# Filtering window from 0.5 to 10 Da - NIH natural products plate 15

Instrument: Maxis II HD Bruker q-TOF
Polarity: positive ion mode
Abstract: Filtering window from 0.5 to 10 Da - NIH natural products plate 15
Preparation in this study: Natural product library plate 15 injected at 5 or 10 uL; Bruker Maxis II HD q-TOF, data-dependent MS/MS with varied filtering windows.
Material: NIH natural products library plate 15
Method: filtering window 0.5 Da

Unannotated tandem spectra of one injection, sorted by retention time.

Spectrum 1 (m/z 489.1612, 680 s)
strong (>30%): 214.061 489.156
medium (5-30%): 131.032 213.054 227.090 283.065 297.071 457.116
weak (<5%): 213.081 214.975 298.077 384.151 429.126

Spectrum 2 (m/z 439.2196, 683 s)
strong (>30%): 205.123
medium (5-30%): 135.121 203.111 203.179 249.185 383.146
weak (<5%): 62.969 67.051 95.086 109.103 121.067 123.113 133.067 133.102 137.133 149.126 162.005 163.077 165.088 173.135 175.155 191.188 194.083 201.167 205.162 206.126 213.162 217.122 235.169 245.234 255.054 275.207 315.049 383.247 384.143 398.805

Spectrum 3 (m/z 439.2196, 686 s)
strong (>30%): 163.040 203.108 205.123 383.148
medium (5-30%): 137.060 151.036 151.076 191.031 219.100 233.078 247.097 315.050 315.089 371.150
weak (<5%): 69.066 107.050 121.067 123.048 135.044 139.035 163.081 164.042 165.020 165.052 175.040 179.035 191.181 193.053 217.123 231.064 287.093 303.087 323.130 327.085 343.158 411.220

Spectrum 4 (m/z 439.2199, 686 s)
strong (>30%): 163.040 203.107 205.122 371.150 383.149
medium (5-30%): 137.060 151.039 151.078 191.034 217.124 219.104 233.083 247.097 303.085 315.055 315.085
weak (<5%): 135.046 149.059 163.072 164.044 165.021 165.054 173.099 175.114 179.032 185.096 191.107 206.123 219.070 219.140 287.089 327.090 343.154 355.153 384.158 421.197

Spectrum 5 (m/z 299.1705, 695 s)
strong (>30%): 243.102 257.117
medium (5-30%): 187.039 201.054
weak (<5%): 215.107 225.092 244.106 258.121

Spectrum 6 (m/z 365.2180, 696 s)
strong (>30%): 163.039 203.182
medium (5-30%): 107.049 109.099 119.082 123.121 133.103 135.120 147.119 149.132 159.040 161.133 163.143 175.034 177.163 189.058 204.192 213.052 215.070 229.087 241.092 281.119 297.152
weak (<5%): 83.088 95.081 121.095 175.150 179.148 187.036 188.156 203.849 255.102 309.147 324.187

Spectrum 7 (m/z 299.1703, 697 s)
strong (>30%): 243.102 257.118
medium (5-30%): 187.037 201.055
weak (<5%): 133.066 160.057 215.072 215.109 225.094 228.084

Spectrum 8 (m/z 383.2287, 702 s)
strong (>30%): 163.039 203.179
medium (5-30%): 95.085 105.069 109.100 119.085 133.101 135.117 147.119 161.131 231.100 365.211
weak (<5%): 81.068 105.082 107.085 119.050 121.100 123.116 139.106 162.837 163.147 174.138 175.035 175.150 199.037 205.120 215.069 221.189 239.067 255.105 269.125

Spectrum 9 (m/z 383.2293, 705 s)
strong (>30%): 163.039 203.180
medium (5-30%): 95.087 105.069 109.099 119.085 133.099 133.107 147.120 153.127 161.130
weak (<5%): 117.067 119.993 137.132 149.139 151.146 159.121 164.040 165.129 177.160 181.071 182.884 189.054 201.054 213.044 243.108 257.116 265.010 269.116 305.203 365.202

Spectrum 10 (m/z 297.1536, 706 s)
strong (>30%): 241.085 297.150
medium (5-30%): 223.075 255.101
weak (<5%): 226.059 242.089

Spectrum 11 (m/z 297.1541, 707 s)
strong (>30%): 241.086
medium (5-30%): 223.077 255.101
weak (<5%): 226.065 242.093 255.143

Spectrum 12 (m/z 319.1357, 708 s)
strong (>30%): 319.131
medium (5-30%): 137.097 254.043 273.221 291.104 292.309
weak (<5%): 242.278 301.026

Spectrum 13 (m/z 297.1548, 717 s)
strong (>30%): 241.087 255.103
medium (5-30%): 223.076
weak (<5%): 179.084 213.090 226.064 237.091 242.088

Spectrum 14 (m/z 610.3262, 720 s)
strong (>30%): 297.152
medium (5-30%): 140.048 159.063 240.953 300.237

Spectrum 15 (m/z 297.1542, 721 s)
strong (>30%): 241.085 255.102
medium (5-30%): 219.107 223.072 237.088 256.111
weak (<5%): 135.052 142.947 152.140 152.842 157.061 163.146 198.072 212.050 213.880 219.060 219.967 232.215 237.945 239.007 239.105 242.087 257.250 258.207 269.146 276.838

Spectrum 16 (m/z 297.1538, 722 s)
strong (>30%): 241.084 255.104
medium (5-30%): 83.057 123.043 123.112 223.078 238.973 256.101 261.222
weak (<5%): 123.154 140.993 156.089 163.047 179.079 193.101 226.061 247.962 255.137 257.113 267.086 269.110 276.101 279.125 279.228 286.883

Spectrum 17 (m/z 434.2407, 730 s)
strong (>30%): 173.133 216.065 230.045 248.053 416.219 434.237
medium (5-30%): 143.084 162.061 187.154 189.180 191.181 230.075 230.111 244.100 244.126 246.078 256.103 258.070 286.106 309.144
weak (<5%): 134.062 146.070 157.992 173.162 213.163 233.097 238.973 246.730 257.100 258.124 271.889 298.108

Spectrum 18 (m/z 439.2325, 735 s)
strong (>30%): 199.016
medium (5-30%): 267.076 321.125 389.188 407.195
weak (<5%): 95.082 109.100 119.086 135.118 147.115 153.128 167.141 171.023 177.164 203.176 205.120 213.035 255.086 293.097 307.110 315.049 325.116 333.131

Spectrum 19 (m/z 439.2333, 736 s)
strong (>30%): 199.015
medium (5-30%): 107.086 135.123 267.078 321.120 389.186 407.198
weak (<5%): 95.087 97.061 109.102 153.125 177.160 189.171 196.996 198.870 199.965 205.125 209.185 211.029 241.058 242.300 281.097 311.107 315.045 347.146 404.829

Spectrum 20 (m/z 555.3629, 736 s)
strong (>30%): 233.153 251.164
medium (5-30%): 109.109 111.080 119.082 121.100 131.084 135.084 145.098 149.069 163.076 163.110 167.068 169.084 173.126 179.105 181.159 187.147 189.168 191.153 205.159 209.152 223.173 269.177
weak (<5%): 66.073 105.047 123.083 125.056 136.084 147.076 151.073 155.025 159.116 162.109 162.970 163.148

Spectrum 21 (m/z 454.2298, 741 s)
strong (>30%): 398.159
medium (5-30%): 73.070 294.070 296.092 312.084 366.141 454.223
weak (<5%): 56.955 266.076 278.082 282.088 293.077 297.091 298.111 306.131 326.104 328.111 336.120 340.101 349.127 364.162 375.966 382.177 390.217 399.162 399.847 404.973 413.272

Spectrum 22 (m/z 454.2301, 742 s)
strong (>30%): 398.158
medium (5-30%): 294.076 296.091 312.088
weak (<5%): 54.902 73.065 229.192 254.080 274.965 280.058 280.102 282.073 295.080 310.067 327.108 336.132 338.142 364.147 365.832 366.141 367.130 382.169 399.159 399.217 422.194 454.227

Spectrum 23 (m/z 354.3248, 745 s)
strong (>30%): 131.088 295.278 313.289 331.302
medium (5-30%): 57.068 61.011 62.988 77.008 79.021 81.022 83.082 85.045 89.041 97.098 101.038 111.130 113.074 117.071 127.097 129.067 139.145 155.121 163.105 232.045 237.212 247.204 275.236 311.279 313.348 316.307 332.308 336.302 349.305

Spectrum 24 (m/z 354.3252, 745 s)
strong (>30%): 313.288 331.303
medium (5-30%): 61.008 75.028 83.980 89.047 95.083 97.100 99.062 101.043 113.078 115.056 117.073 127.095 129.071 131.088 145.110 161.093 225.201 265.243 289.258 295.282 312.989
weak (<5%): 93.040 245.227 303.275 313.331 314.292 329.296 331.396

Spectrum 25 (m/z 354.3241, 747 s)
strong (>30%): 99.064 117.071 131.090 295.279 313.291 331.299
medium (5-30%): 75.027 77.004 85.049 93.036 97.106 101.040 103.057 113.080 115.054 125.136 127.091 141.113 147.083 164.127 171.119 172.845 177.044 205.187 211.182 238.251 241.209 257.230 261.225 267.251 275.241 301.243 331.367 331.710 331.982 334.184

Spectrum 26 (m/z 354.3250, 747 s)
strong (>30%): 313.295 331.301
medium (5-30%): 61.010 73.044 75.027 77.004 79.020 95.025 95.087 97.057 99.062 101.041 111.063 113.074 115.056 127.087 131.088 135.082 141.110 145.103 175.155 185.130 207.211 231.210 247.212 253.289 276.342 285.255 295.279 303.261 349.320
weak (<5%): 330.354

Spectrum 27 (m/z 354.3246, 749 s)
strong (>30%): 99.062 313.296 331.302
medium (5-30%): 77.008 97.045 99.079 101.040 102.949 107.055 111.059 113.080 117.076 121.063 127.100 131.090 131.107 135.079 147.080 164.792 168.126 295.282 311.272
weak (<5%): 251.041 251.265

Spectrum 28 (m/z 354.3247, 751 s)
strong (>30%): 77.005 99.063 131.092 295.280 313.291 331.303
medium (5-30%): 57.003 72.057 73.046 75.023 85.046 87.031 89.884 103.059 107.051 111.118 111.133 113.076 118.065 127.094 131.121 135.079 141.110 145.101 161.100 175.113 192.174 221.245 245.236 251.271 276.828 301.243 331.349 332.305 334.032
weak (<5%): 314.867

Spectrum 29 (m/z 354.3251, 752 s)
strong (>30%): 313.292 331.302
medium (5-30%): 61.013 75.025 77.004 85.043 97.102 99.063 113.087 117.073 125.076 125.134 131.088 139.092 147.083 147.104 150.102 169.144 191.150 295.280 295.331
weak (<5%): 95.011 107.051 111.063 121.073 141.113 167.117 309.168

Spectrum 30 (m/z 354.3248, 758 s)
strong (>30%): 113.077 295.277 313.291 331.301
medium (5-30%): 61.014 71.092 77.006 79.025 89.042 95.014 97.048 99.063 101.043 107.129 113.095 117.073 127.094 127.109 129.072 131.089 147.083 155.129 239.222 252.998 271.240
weak (<5%): 143.089 167.130 229.204 285.256 332.116

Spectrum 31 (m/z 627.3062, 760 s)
strong (>30%): 297.143 309.146 323.169 591.275
medium (5-30%): 199.041 296.159 337.189 437.139 549.229 592.267 603.607

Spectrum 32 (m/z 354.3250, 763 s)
strong (>30%): 113.080 313.291 331.303
medium (5-30%): 69.070 75.027 83.084 97.045 99.059 101.041 103.058 117.073 127.095 131.089 145.107 155.126 175.121 233.191 250.742 285.252 293.282 295.283 295.311 329.279
weak (<5%): 129.089 141.103 147.107 181.197

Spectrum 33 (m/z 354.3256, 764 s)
strong (>30%): 117.074 129.073 131.090 313.286 331.306
medium (5-30%): 55.901 61.010 75.027 77.007 79.022 99.060 111.059 113.080 113.130 121.076 127.094 135.081 135.153 147.081 149.103 153.115 203.182 226.995 229.201 237.206 245.249 253.286 295.283 295.311 303.268 331.780 349.309 354.325
weak (<5%): 150.105 329.997

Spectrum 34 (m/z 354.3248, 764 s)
strong (>30%): 77.007 117.072 313.293 331.308
medium (5-30%): 74.963 75.030 79.018 89.042 95.035 96.895 98.899 99.062 113.076 121.067 129.073 131.050 131.094 135.083 139.146 141.082 147.083 160.866 161.098 169.138 177.131 247.220 253.270 272.847 285.017 289.174 295.279 303.265 312.108 331.754
weak (<5%): 154.101 334.148

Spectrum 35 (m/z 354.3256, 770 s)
strong (>30%): 113.079 295.285 313.292 331.308
medium (5-30%): 61.010 75.028 79.020 85.049 97.049 101.039 111.060 111.133 115.058 117.078 121.065 131.088 135.078 139.160 141.111 144.106 147.079 149.105 161.098 211.188 212.904 225.834 237.182 257.237 271.236 287.237 332.312 349.319
weak (<5%): 79.078 311.272

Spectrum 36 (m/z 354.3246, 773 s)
strong (>30%): 295.281 313.291 331.302
medium (5-30%): 61.011 67.058 71.015 75.025 77.041 79.031 95.023 95.089 97.047 97.102 101.041 103.053 113.079 115.058 117.074 125.129 129.076 131.088 141.110 145.107 149.100 167.123 231.216 241.190 245.252 257.224 265.165 276.246 285.272 331.197
weak (<5%): 75.078 85.106 336.295

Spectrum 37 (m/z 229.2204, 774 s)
strong (>30%): 229.217
medium (5-30%): 89.058 97.098 101.059 131.112 153.125 206.888 209.193 211.205
weak (<5%): 69.072 139.038 159.153 168.916 173.148 191.178 198.974

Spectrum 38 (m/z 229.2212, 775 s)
strong (>30%): 229.218
medium (5-30%): 89.061 97.065 103.078 131.114 191.181
weak (<5%): 51.959 59.048 81.069 97.116 101.059 109.101 111.082 117.089 121.082 121.104 135.116 138.963 139.113 148.131 149.129 150.146 153.130 159.131 172.887 173.161 176.151 211.214

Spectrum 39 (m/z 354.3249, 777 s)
strong (>30%): 99.063 313.290 331.302
medium (5-30%): 48.897 58.997 62.991 79.025 81.072 94.986 95.017 101.040 107.051 113.077 117.072 131.089 135.084 141.108 145.104 147.081 153.169 157.143 173.138 235.239 295.282 298.208
weak (<5%): 75.042 90.057 97.100 103.055 115.058 121.073 191.148 246.152 257.227 287.237 314.846

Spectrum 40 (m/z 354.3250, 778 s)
strong (>30%): 99.064 113.078 131.090 295.278 313.292 331.303
medium (5-30%): 75.029 79.020 85.047 97.045 97.102 101.037 103.060 111.120 113.139 117.073 121.080 127.094 128.954 129.075 145.101 149.098 161.143 199.010 285.262 336.318 349.300
weak (<5%): 50.941 95.015 101.079 147.049 147.105 207.209 249.052 276.157 327.003
